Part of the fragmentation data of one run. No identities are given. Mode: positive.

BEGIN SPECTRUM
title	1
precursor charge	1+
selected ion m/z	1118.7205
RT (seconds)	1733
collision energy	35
575.537[389]
776.106[925]
794.131[274]
794.756[482]
797.996[453]
891.697[189]
933.811[743]
956.658[1000]
971.500[447]
1061.862[442]
1082.307[578]
1100.301[731]
END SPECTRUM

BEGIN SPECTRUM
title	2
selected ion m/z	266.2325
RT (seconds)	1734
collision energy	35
138.072[27]
149.063[461]
162.925[13]
163.987[24]
166.187[86]
167.118[89]
173.985[36]
195.158[96]
201.990[583]
203.235[11]
207.025[43]
223.055[38]
233.964[69]
235.252[14]
238.068[1000]
238.995[18]
245.000[15]
249.143[217]
249.884[12]
251.117[23]
258.298[19]
END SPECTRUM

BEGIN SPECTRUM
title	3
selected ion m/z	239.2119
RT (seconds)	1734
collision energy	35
85.996[73]
88.958[172]
96.916[76]
118.970[105]
129.107[40]
143.120[64]
156.964[35]
166.010[31]
166.963[150]
172.891[30]
177.091[45]
178.837[35]
183.060[227]
185.084[36]
193.021[191]
195.015[23]
197.244[48]
198.017[62]
208.228[225]
210.186[16]
211.095[307]
213.095[64]
215.139[60]
221.062[1000]
222.178[67]
END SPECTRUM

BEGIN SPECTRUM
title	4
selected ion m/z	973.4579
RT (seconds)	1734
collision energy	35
566.145[12]
572.317[21]
584.393[11]
592.224[15]
604.404[11]
622.268[18]
654.540[19]
671.784[15]
672.472[38]
686.379[24]
690.124[15]
704.288[91]
706.428[23]
711.305[65]
721.333[12]
722.316[72]
758.380[11]
775.424[31]
792.759[27]
793.402[267]
811.215[1000]
835.499[33]
853.181[13]
873.389[11]
901.351[22]
919.481[33]
937.345[82]
955.316[142]
END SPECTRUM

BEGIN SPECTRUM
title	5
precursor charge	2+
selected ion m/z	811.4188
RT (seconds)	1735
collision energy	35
308.209[32]
666.216[178]
666.972[45]
680.279[607]
681.097[155]
722.849[153]
723.563[45]
727.763[52]
728.668[47]
736.735[1000]
737.408[437]
788.095[55]
788.735[221]
793.382[47]
794.165[109]
802.137[64]
994.496[29]
995.511[35]
1065.539[39]
1066.513[83]
1067.571[30]
1164.562[81]
1165.556[199]
1166.497[55]
1221.523[31]
1222.540[104]
1223.596[26]
1359.646[25]
END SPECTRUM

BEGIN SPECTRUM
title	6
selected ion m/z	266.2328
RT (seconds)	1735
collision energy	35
136.068[17]
146.971[20]
149.078[506]
150.056[29]
164.134[27]
165.964[160]
167.127[66]
174.002[78]
188.854[10]
195.146[33]
201.958[644]
202.983[25]
207.149[15]
208.116[41]
210.193[16]
221.023[19]
223.057[31]
224.144[47]
225.070[26]
234.159[25]
234.996[11]
237.950[1000]
238.948[45]
248.180[50]
249.133[705]
250.083[14]
251.025[12]
END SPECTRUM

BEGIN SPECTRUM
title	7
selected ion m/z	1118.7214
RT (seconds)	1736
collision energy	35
485.227[141]
521.393[444]
543.463[232]
557.456[444]
690.151[935]
794.508[271]
795.527[586]
831.271[1000]
955.985[319]
1082.405[358]
1103.275[314]
END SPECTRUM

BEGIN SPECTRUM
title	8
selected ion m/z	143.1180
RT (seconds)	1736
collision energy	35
60.049[14]
68.985[19]
83.059[22]
97.031[104]
98.909[17]
102.067[153]
107.027[85]
115.094[44]
125.102[1000]
130.988[15]
134.081[37]
139.987[11]
END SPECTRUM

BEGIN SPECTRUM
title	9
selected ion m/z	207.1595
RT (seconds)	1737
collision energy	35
107.087[12]
119.019[21]
133.127[520]
145.084[311]
147.113[11]
149.112[11]
151.151[1000]
161.080[12]
163.173[17]
179.057[17]
186.131[11]
189.164[71]
190.243[18]
191.070[17]
197.793[11]
END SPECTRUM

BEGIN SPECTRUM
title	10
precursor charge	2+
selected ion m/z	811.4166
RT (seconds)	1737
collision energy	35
308.362[24]
439.182[28]
456.287[23]
657.613[17]
665.878[29]
666.564[127]
671.702[17]
680.249[400]
680.975[134]
722.860[109]
728.104[59]
736.972[1000]
780.193[18]
788.487[198]
793.107[36]
793.819[57]
794.509[28]
802.192[40]
994.356[17]
995.458[37]
1065.479[35]
1066.479[66]
1164.504[79]
1165.519[163]
1166.543[49]
1221.487[34]
1222.541[83]
1223.523[16]
END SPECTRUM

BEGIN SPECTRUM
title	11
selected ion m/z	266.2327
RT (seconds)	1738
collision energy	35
119.039[39]
138.138[24]
149.062[253]
150.084[31]
164.039[42]
166.064[69]
167.036[56]
174.141[58]
175.107[13]
195.033[33]
202.084[549]
203.064[16]
206.095[14]
208.182[36]
225.168[11]
234.122[25]
238.105[1000]
239.048[37]
249.161[138]
251.253[16]
257.777[42]
END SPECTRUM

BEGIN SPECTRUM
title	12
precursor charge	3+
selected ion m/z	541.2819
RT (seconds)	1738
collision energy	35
404.768[11]
456.185[10]
482.182[13]
491.325[109]
497.661[32]
498.319[14]
509.722[103]
524.877[12]
525.640[55]
582.869[30]
626.315[18]
680.044[55]
736.474[1000]
737.462[24]
END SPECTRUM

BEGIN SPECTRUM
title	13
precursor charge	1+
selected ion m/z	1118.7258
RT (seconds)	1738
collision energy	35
549.134[320]
712.531[207]
779.451[292]
794.434[1000]
822.104[162]
827.467[257]
956.415[596]
995.579[136]
1042.410[233]
1082.576[250]
1086.773[159]
END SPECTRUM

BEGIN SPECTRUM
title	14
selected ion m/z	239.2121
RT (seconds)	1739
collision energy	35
101.920[144]
131.152[353]
132.941[1000]
143.059[377]
154.913[92]
165.079[246]
168.127[695]
172.028[253]
178.963[194]
183.117[312]
184.042[351]
197.125[422]
197.885[216]
201.032[71]
203.111[260]
209.013[197]
211.094[329]
222.137[248]
227.781[201]
END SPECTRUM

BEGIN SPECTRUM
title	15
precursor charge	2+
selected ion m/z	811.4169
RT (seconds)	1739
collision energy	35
308.185[27]
665.889[68]
666.536[161]
671.722[23]
680.261[518]
681.007[168]
722.769[134]
723.454[52]
727.774[46]
728.672[46]
736.773[1000]
737.456[351]
788.365[182]
789.099[90]
793.660[91]
794.529[40]
801.835[26]
994.432[23]
995.485[41]
1065.427[35]
1066.520[74]
1067.491[24]
1164.479[84]
1165.504[185]
1166.561[64]
1221.694[29]
1222.584[70]
1223.449[34]
END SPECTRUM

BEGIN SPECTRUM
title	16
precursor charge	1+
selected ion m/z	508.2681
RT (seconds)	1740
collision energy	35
267.118[23]
275.320[16]
293.234[129]
349.260[46]
367.205[1000]
408.169[10]
429.288[54]
447.179[58]
472.297[27]
490.148[176]
END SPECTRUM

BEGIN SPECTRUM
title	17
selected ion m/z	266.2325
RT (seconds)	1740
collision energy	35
138.077[41]
149.102[367]
150.008[15]
164.181[25]
166.022[124]
167.106[64]
174.027[50]
175.008[31]
195.132[66]
201.951[523]
202.949[35]
207.102[55]
211.110[11]
223.053[28]
224.023[17]
234.100[24]
237.949[1000]
238.887[19]
248.166[58]
249.229[105]
251.100[29]
END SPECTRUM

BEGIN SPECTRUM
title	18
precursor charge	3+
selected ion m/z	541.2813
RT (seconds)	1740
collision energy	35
404.940[10]
456.148[12]
482.167[19]
491.296[112]
497.868[31]
509.723[89]
525.246[16]
525.910[41]
582.931[23]
626.281[13]
680.018[57]
736.540[1000]
737.425[29]
END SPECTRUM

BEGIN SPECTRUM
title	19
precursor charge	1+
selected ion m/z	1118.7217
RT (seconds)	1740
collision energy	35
635.267[371]
681.225[1000]
684.601[392]
794.866[226]
824.486[177]
938.389[94]
998.103[684]
1007.090[188]
1020.209[146]
1059.333[405]
1074.417[239]
1082.343[229]
1100.749[537]
END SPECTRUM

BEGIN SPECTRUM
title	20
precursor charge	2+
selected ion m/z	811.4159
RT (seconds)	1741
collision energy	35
308.210[19]
539.254[13]
666.192[120]
666.884[22]
680.218[386]
681.006[122]
722.879[108]
723.507[34]
728.046[74]
736.927[1000]
737.871[36]
788.584[174]
789.431[15]
793.308[33]
793.984[47]
801.867[20]
802.720[15]
994.441[28]
995.487[20]
1065.499[36]
1066.466[63]
1067.474[17]
1164.479[71]
1165.492[179]
1166.495[43]
1221.407[14]
1222.526[66]
1223.654[16]
END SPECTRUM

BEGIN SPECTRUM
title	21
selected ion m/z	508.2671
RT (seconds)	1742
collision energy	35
267.221[25]
275.214[14]
293.272[135]
349.327[47]
367.232[1000]
429.227[47]
447.188[50]
472.354[28]
490.159[184]
END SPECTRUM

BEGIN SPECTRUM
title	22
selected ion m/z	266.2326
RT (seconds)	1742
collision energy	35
114.972[11]
118.967[26]
119.971[16]
138.160[46]
148.987[432]
150.084[22]
164.075[117]
166.101[142]
167.061[53]
174.086[44]
183.908[15]
186.137[14]
195.107[39]
202.089[694]
203.048[54]
207.040[14]
218.054[11]
220.213[14]
223.066[31]
233.124[12]
234.128[19]
237.999[1000]
239.206[42]
END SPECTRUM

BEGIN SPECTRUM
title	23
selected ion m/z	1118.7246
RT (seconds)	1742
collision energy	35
525.041[109]
553.172[203]
575.351[181]
665.157[375]
794.515[327]
799.801[169]
939.327[244]
1046.351[172]
1074.722[428]
1100.584[1000]
END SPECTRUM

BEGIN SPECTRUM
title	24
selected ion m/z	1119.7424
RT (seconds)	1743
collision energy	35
733.229[337]
751.566[543]
788.696[677]
797.733[581]
835.428[512]
957.037[1000]
959.357[623]
1019.477[224]
END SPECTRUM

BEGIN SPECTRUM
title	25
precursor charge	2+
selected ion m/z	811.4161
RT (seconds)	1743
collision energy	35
308.274[18]
439.170[15]
538.260[14]
666.205[98]
666.915[46]
680.231[373]
680.966[137]
722.745[103]
723.608[43]
728.248[30]
736.922[1000]
737.872[59]
780.411[13]
788.362[146]
789.028[50]
793.594[75]
802.231[29]
994.358[30]
995.402[22]
1065.527[37]
1066.460[54]
1067.473[19]
1164.437[64]
1165.500[156]
1166.498[46]
1221.677[32]
1222.541[45]
1223.538[15]
END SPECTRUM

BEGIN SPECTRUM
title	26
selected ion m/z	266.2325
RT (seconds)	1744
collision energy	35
119.015[25]
136.070[12]
138.015[19]
149.088[348]
163.983[22]
166.094[86]
167.096[37]
173.879[76]
195.228[52]
201.976[590]
203.204[60]
206.012[10]
207.023[23]
220.131[14]
221.120[32]
222.040[12]
223.105[52]
232.101[11]
233.944[20]
237.969[1000]
239.092[34]
248.179[62]
249.171[81]
251.291[11]
END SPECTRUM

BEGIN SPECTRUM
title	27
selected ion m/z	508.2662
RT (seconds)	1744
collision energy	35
267.250[29]
275.342[16]
293.235[117]
349.264[52]
367.228[1000]
429.200[35]
447.284[60]
472.294[34]
490.237[215]
END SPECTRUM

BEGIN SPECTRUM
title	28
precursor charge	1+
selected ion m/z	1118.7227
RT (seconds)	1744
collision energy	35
413.337[381]
462.877[287]
648.220[438]
684.074[474]
716.502[747]
804.444[238]
813.213[217]
838.920[402]
989.245[312]
1018.313[779]
1100.444[1000]
END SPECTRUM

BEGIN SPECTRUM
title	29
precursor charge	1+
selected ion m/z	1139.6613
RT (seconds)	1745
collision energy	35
914.484[13]
1010.638[38]
1053.509[28]
1081.540[1000]
1082.718[41]
1111.522[26]
1121.551[415]
1122.521[19]
END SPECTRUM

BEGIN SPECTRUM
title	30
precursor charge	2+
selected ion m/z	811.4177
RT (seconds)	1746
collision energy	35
308.214[15]
456.231[17]
666.219[106]
667.046[26]
671.505[14]
680.233[356]
680.972[113]
722.918[151]
728.096[52]
736.899[1000]
737.933[36]
788.247[131]
789.047[57]
793.241[34]
794.042[84]
801.910[26]
994.438[15]
995.445[30]
1065.478[29]
1066.492[62]
1067.516[19]
1164.508[52]
1165.478[124]
1166.480[49]
1221.548[32]
1222.512[68]
1223.511[17]
1359.450[14]
END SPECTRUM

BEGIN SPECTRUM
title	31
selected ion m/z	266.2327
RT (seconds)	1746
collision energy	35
138.015[23]
149.113[308]
150.163[23]
164.104[39]
166.050[83]
167.052[48]
168.150[16]
173.980[98]
174.910[15]
181.209[11]
193.054[12]
195.141[63]
201.925[545]
205.849[25]
208.196[26]
221.084[11]
222.220[17]
223.181[22]
233.962[18]
237.936[1000]
238.915[19]
249.122[216]
250.866[16]
END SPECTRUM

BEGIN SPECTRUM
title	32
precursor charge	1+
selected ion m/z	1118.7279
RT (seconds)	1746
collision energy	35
719.222[452]
750.317[535]
776.863[168]
808.113[168]
938.214[201]
1013.368[235]
1020.348[1000]
1056.619[302]
1100.321[727]
1101.992[251]
END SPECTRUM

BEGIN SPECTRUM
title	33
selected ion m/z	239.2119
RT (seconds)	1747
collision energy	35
87.077[29]
114.113[105]
131.159[29]
133.036[468]
139.044[45]
153.093[183]
155.015[66]
161.074[109]
163.064[95]
167.919[175]
169.102[80]
177.231[56]
182.187[61]
183.157[109]
195.098[579]
203.192[287]
204.162[150]
207.061[131]
208.011[130]
209.061[255]
210.956[174]
219.115[606]
221.130[1000]
222.982[91]
229.963[114]
END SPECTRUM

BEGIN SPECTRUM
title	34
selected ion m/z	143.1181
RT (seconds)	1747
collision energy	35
69.076[25]
71.076[43]
83.106[16]
99.081[15]
101.992[144]
107.129[34]
125.022[1000]
134.178[23]
END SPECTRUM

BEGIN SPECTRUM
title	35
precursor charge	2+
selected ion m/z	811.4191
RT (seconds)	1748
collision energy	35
308.208[23]
439.348[18]
665.662[29]
666.272[82]
666.989[32]
671.670[18]
680.245[442]
680.987[160]
722.815[111]
723.423[46]
728.059[62]
736.902[1000]
737.903[60]
788.490[229]
793.646[68]
794.617[26]
802.166[30]
994.450[17]
995.389[40]
1065.441[38]
1066.389[74]
1164.486[58]
1165.502[178]
1166.466[33]
1221.631[35]
1222.533[63]
1223.535[33]
1359.675[17]
END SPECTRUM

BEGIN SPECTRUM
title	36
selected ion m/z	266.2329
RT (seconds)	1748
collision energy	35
119.132[21]
144.900[10]
149.086[344]
150.198[23]
164.123[57]
166.019[142]
167.104[67]
173.945[61]
192.155[18]
195.095[66]
196.180[31]
202.048[450]
203.063[40]
204.222[14]
207.125[17]
220.221[17]
222.923[19]
224.236[31]
226.097[13]
234.075[30]
237.995[1000]
239.075[21]
249.070[243]
251.253[12]
END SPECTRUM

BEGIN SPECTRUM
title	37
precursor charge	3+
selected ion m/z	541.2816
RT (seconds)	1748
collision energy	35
453.761[14]
456.235[15]
482.197[12]
491.358[115]
497.775[33]
498.422[13]
509.689[89]
524.744[13]
525.658[56]
582.551[12]
626.442[13]
679.803[23]
680.438[13]
736.560[1000]
737.413[26]
808.386[10]
END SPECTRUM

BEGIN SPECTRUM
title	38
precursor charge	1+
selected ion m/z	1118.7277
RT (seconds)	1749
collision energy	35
332.221[1000]
519.960[317]
663.429[635]
691.121[868]
697.412[851]
1074.196[292]
1082.715[680]
1089.458[318]
1100.998[712]
END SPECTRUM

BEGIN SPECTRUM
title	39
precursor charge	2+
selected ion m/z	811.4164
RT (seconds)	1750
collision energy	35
308.290[23]
538.200[28]
666.194[128]
666.901[53]
671.542[31]
680.227[527]
681.009[134]
722.769[115]
723.546[57]
727.662[26]
728.349[55]
736.788[1000]
737.476[310]
788.252[169]
789.027[105]
793.705[117]
802.070[65]
994.367[26]
995.245[24]
1065.458[38]
1066.487[83]
1067.566[31]
1164.505[101]
1165.558[191]
1166.604[44]
1221.417[44]
1222.577[72]
1223.635[22]
END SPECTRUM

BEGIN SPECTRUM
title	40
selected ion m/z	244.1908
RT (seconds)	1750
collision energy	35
202.062[11]
226.194[1000]
END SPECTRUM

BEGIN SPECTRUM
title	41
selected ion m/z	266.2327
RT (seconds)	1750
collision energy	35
118.938[14]
136.114[20]
138.027[43]
149.125[371]
150.162[10]
156.097[13]
166.159[131]
167.205[55]
174.190[77]
195.090[26]
202.058[514]
202.902[28]
207.125[11]
208.073[14]
210.220[11]
223.149[56]
224.941[12]
234.168[48]
237.992[1000]
239.229[13]
249.221[106]
251.150[21]
257.781[37]
END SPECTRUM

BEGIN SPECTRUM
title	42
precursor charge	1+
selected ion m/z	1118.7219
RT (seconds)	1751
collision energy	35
487.323[212]
557.739[214]
633.396[147]
666.282[179]
702.774[138]
776.355[641]
920.472[153]
944.454[453]
956.305[1000]
988.779[87]
1000.182[181]
1064.220[339]
1086.973[227]
1100.466[227]
END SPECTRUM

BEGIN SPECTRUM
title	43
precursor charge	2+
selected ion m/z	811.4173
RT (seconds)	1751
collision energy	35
308.158[29]
666.253[128]
667.017[33]
680.369[718]
681.329[60]
714.712[20]
722.864[158]
723.557[56]
728.011[56]
728.869[22]
736.735[1000]
737.513[388]
788.472[169]
789.470[28]
793.440[69]
794.086[98]
801.801[21]
994.652[24]
995.512[28]
996.390[27]
1065.537[47]
1066.486[67]
1164.550[108]
1165.485[165]
1166.516[85]
1221.510[39]
1222.553[54]
1223.531[26]
END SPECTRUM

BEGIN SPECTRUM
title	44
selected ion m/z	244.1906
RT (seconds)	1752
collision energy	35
226.157[1000]
END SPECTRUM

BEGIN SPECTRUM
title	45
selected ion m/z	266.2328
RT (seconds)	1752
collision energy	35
138.097[22]
149.042[349]
164.159[44]
166.072[77]
167.150[73]
174.105[56]
190.217[25]
195.115[42]
196.001[17]
197.049[13]
202.035[485]
203.053[30]
207.069[37]
220.235[13]
221.088[21]
222.981[38]
224.799[14]
233.911[43]
235.000[17]
238.025[1000]
239.108[53]
248.095[126]
249.099[147]
END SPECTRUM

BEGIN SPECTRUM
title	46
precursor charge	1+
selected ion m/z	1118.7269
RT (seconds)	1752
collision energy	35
598.791[618]
655.690[637]
662.282[653]
682.314[452]
768.286[1000]
792.587[555]
794.481[246]
802.597[416]
840.832[542]
909.163[347]
1046.013[295]
1062.967[345]
1082.276[515]
1100.310[540]
END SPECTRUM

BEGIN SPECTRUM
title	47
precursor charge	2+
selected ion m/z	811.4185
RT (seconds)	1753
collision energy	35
308.265[25]
538.284[31]
666.322[177]
666.994[44]
671.614[24]
680.245[552]
681.040[201]
722.695[125]
723.559[61]
728.253[110]
736.723[1000]
737.484[421]
764.327[19]
788.305[223]
789.032[79]
793.366[53]
794.052[63]
802.172[42]
995.424[52]
1065.557[42]
1066.504[77]
1067.602[26]
1164.540[74]
1165.518[215]
1166.580[55]
1221.380[26]
1222.398[115]
1223.564[30]
END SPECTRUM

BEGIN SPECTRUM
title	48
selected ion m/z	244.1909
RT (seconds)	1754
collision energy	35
226.203[1000]
END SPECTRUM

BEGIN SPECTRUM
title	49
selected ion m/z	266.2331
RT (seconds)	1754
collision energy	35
119.069[23]
138.171[41]
149.131[338]
164.061[26]
166.135[104]
174.123[52]
174.866[13]
195.104[57]
202.045[426]
203.129[16]
206.128[27]
208.163[12]
222.073[10]
223.036[64]
224.080[12]
230.282[21]
234.083[18]
238.042[1000]
239.059[32]
249.242[438]
251.087[13]
257.304[38]
257.957[48]
END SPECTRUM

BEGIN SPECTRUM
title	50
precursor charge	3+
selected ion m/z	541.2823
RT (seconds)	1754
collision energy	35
456.198[10]
482.117[14]
491.321[110]
497.712[34]
509.690[101]
525.367[41]
525.996[33]
582.568[19]
626.289[14]
679.770[27]
680.468[20]
736.504[1000]
737.452[16]
END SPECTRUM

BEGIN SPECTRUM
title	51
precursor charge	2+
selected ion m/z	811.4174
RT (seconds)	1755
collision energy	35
308.193[24]
456.204[26]
538.289[16]
665.770[33]
666.500[86]
671.653[27]
680.369[481]
681.394[27]
722.956[175]
727.760[27]
728.554[49]
736.996[1000]
780.298[13]
788.492[208]
793.781[103]
801.792[25]
994.384[15]
995.379[28]
1065.380[37]
1066.379[64]
1067.429[14]
1164.575[68]
1165.509[162]
1166.504[49]
1221.551[22]
1222.527[65]
1223.616[23]
1359.517[15]
END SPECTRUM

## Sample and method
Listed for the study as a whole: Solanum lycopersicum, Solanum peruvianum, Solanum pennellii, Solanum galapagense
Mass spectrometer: LTQ-FT (Thermo Fisher Scientific)
This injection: tissue: fruit; cultivar: Micro-Tom; organism: Solanum lycopersicum
Dataset: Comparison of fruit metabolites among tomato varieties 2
